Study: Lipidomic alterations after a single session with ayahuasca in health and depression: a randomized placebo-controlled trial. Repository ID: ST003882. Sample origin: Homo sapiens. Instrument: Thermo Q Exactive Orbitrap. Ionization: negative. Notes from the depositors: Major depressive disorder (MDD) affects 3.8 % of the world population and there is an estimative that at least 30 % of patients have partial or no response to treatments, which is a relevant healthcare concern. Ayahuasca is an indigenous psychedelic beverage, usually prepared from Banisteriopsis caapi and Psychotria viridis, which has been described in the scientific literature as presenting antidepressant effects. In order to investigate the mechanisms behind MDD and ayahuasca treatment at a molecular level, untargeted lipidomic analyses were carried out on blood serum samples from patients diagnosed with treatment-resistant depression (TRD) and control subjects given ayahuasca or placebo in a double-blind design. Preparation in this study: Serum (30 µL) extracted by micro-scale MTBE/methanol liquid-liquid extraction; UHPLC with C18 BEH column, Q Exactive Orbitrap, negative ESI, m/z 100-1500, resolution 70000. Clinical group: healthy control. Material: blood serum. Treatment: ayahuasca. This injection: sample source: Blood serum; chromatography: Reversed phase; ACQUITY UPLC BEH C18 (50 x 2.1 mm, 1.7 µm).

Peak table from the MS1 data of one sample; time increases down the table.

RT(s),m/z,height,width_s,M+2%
808,259.1552,2.2e5,18,-
808,159.0148,1.8e5,10,-
808,222.9764,1.8e5,7,-
809,383.0142,4.0e5,20,-
809,157.0355,3.7e5,11,-
809,830.9209,3.7e5,12,-
809,363.0076,3.6e5,12,-
809,732.9443,3.6e5,8,-
809,814.9437,2.8e5,10,-
809,352.9180,2.4e5,7,-
809,758.9578,2.4e5,5,-
809,470.2801,2.0e5,9,-
810,912.9236,4.4e5,5,-
810,618.9770,4.0e5,11,-
810,542.9915,3.7e5,11,-
810,610.9946,3.4e5,15,-
810,763.0126,3.0e5,9,-
810,380.0050,3.0e5,9,-
810,478.2299,2.8e5,4,-
810,764.9742,2.6e5,6,-
810,683.0093,2.2e5,9,-
810,401.2179,2.1e5,15,-
810,535.9561,1.8e5,7,-
810,666.9947,1.6e5,8,-
810,461.0062,1.6e5,5,-
810,204.0263,4.0e5,26,-
810,345.0345,4.0e5,14,-
810,425.0401,2.7e5,15,-
810,467.2055,2.5e5,5,-
810,860.9925,2.5e5,7,-
810,583.0294,2.4e5,14,-
810,377.9892,2.0e5,8,-
810,118.0411,1.6e5,8,-
811,174.9923,4.5e5,23,-
811,326.1876,4.5e5,10,-
811,365.1372,3.7e5,10,-
811,473.2758,3.6e5,10,-
811,518.9657,3.6e5,12,-
811,489.2706,2.9e5,12,-
811,403.1971,2.6e5,12,-
811,509.2527,2.3e5,7,-
811,393.1688,2.1e5,10,-
811,477.2704,1.9e5,7,-
811,353.1373,1.9e5,15,-
811,475.2549,1.7e5,12,-
811,436.1822,1.7e5,7,-
811,379.1975,1.7e5,5,-
811,594.3127,1.7e5,5,-
811,301.1290,1.4e5,7,-
812,202.9969,3.6e5,4,-
812,362.0154,3.2e5,8,-
812,419.2288,2.3e5,11,-
812,391.1978,1.8e5,13,-
812,218.0428,1.4e5,14,-
813,145.0869,2.6e5,12,-
813,691.9733,2.4e5,12,-
813,255.1237,1.7e5,5,-
813,409.1636,1.7e5,10,-
813,229.1077,1.6e5,4,-
813,451.2110,1.5e5,4,-
813,331.1399,2.5e5,18,-
813,301.1654,2.2e5,10,-
813,367.1522,1.2e5,4,-
814,375.2023,2.6e5,15,-
814,461.2390,2.2e5,7,-
814,173.0453,2.2e5,7,-
814,421.0510,2.1e5,10,-
814,217.0275,2.1e5,5,-
814,220.0106,2.1e5,21,-
814,433.2076,2.0e5,15,-
814,212.1291,1.8e5,6,-
814,415.1974,1.8e5,12,-
814,361.1869,1.7e5,7,-
814,467.2879,1.5e5,9,-
814,173.0817,1.4e5,4,-
814,216.0045,9.0e4,4,-
815,431.2284,2.8e5,16,-
815,773.9770,2.6e5,17,-
815,517.3018,1.9e5,12,-
815,197.9630,1.9e5,17,-
815,531.2800,1.5e5,7,-
816,234.9757,4.0e5,15,-
816,189.9795,3.4e5,28,-
816,379.9884,2.1e5,14,-
816,473.2390,1.9e5,7,-
816,127.9965,1.5e5,14,-
816,373.2230,1.4e5,8,-
816,387.1663,1.4e5,11,-
816,305.1604,1.3e5,7,-
816,155.1078,1.2e5,5,-
816,202.9968,2.7e5,6,-
816,229.1440,1.9e5,7,-
816,503.2860,1.6e5,10,-
816,216.9721,1.2e5,12,-
817,385.0019,1.4e5,4,-
817,533.2968,1.3e5,9,-
817,367.0289,1.2e5,10,-
817,197.0821,1.0e5,7,-
818,136.8630,3.1e5,15,-
818,224.0230,1.8e5,7,-
818,447.2237,1.7e5,10,-
818,447.2596,1.7e5,6,-
818,417.2492,1.5e5,12,-
818,297.1344,1.3e5,7,-
818,141.0244,1.3e5,10,-
818,287.1138,1.3e5,7,-
818,775.6125,2.5e5,3,-
818,531.3173,2.3e5,8,-
818,331.1764,2.0e5,12,-
818,375.1661,1.8e5,9,-
818,185.0277,1.6e5,5,-
818,659.5500,1.6e5,3,-
818,433.2444,1.5e5,5,-
818,403.2696,1.3e5,10,-
818,778.5872,1.3e5,5,-
818,399.2023,1.2e5,10,-
818,197.1184,1.1e5,9,-
819,403.2334,1.5e5,4,-
819,127.8972,1.5e5,13,-
819,413.1803,1.0e5,4,-
819,285.2073,9.1e4,4,-
820,141.0227,3.4e5,14,-
820,763.0138,1.2e5,4,-
820,227.0527,1.1e5,4,-
821,125.8999,2.4e5,10,-
821,449.0972,1.7e5,7,-
821,301.1292,9.8e4,13,-
821,128.0046,1.1e5,10,-
821,137.0607,9.5e4,9,-
822,141.0115,3.5e5,13,-
822,257.0517,1.8e5,12,-
822,171.0274,1.4e5,8,-
823,202.9969,2.9e5,12,-
823,627.0176,1.6e5,7,-
824,173.0817,2.7e5,7,-
824,247.0134,2.1e5,7,-
824,543.2831,8.0e4,10,-
824,303.1809,7.8e4,7,-
824,174.0019,2.8e5,7,-
824,413.2185,7.4e4,9,-
825,125.8999,2.1e5,8,-
825,217.0209,1.6e5,8,-
825,516.9230,1.1e5,4,-
825,299.1862,1.0e5,4,-
825,260.9537,8.1e4,4,-
826,358.9342,3.6e5,5,-
826,352.9172,3.2e5,5,-
826,434.9200,3.2e5,4,-
826,440.9374,1.3e5,5,-
826,336.9397,1.0e5,3,-
826,204.9935,1.0e5,10,-
826,116.9285,9.0e4,5,-
826,231.0355,8.6e4,4,-
826,198.1134,7.5e4,13,-
826,313.1294,7.2e4,7,-
827,117.0193,3.1e5,7,-
827,178.9631,2.6e5,7,-
827,178.9505,1.4e5,5,-
827,140.9732,1.1e5,7,-
827,146.9594,8.1e4,5,-
827,282.9482,1.9e5,5,-
827,341.1963,7.6e4,7,-
827,123.0564,7.3e4,12,-
830,148.9701,1.9e5,12,-
830,303.1449,1.0e5,7,-
830,313.2384,8.4e4,14,-
831,225.7958,7.8e4,12,-
831,256.2001,7.7e4,10,-
832,233.1029,7.3e4,7,-
834,369.3006,8.5e4,9,-
836,285.0652,7.4e4,10,-
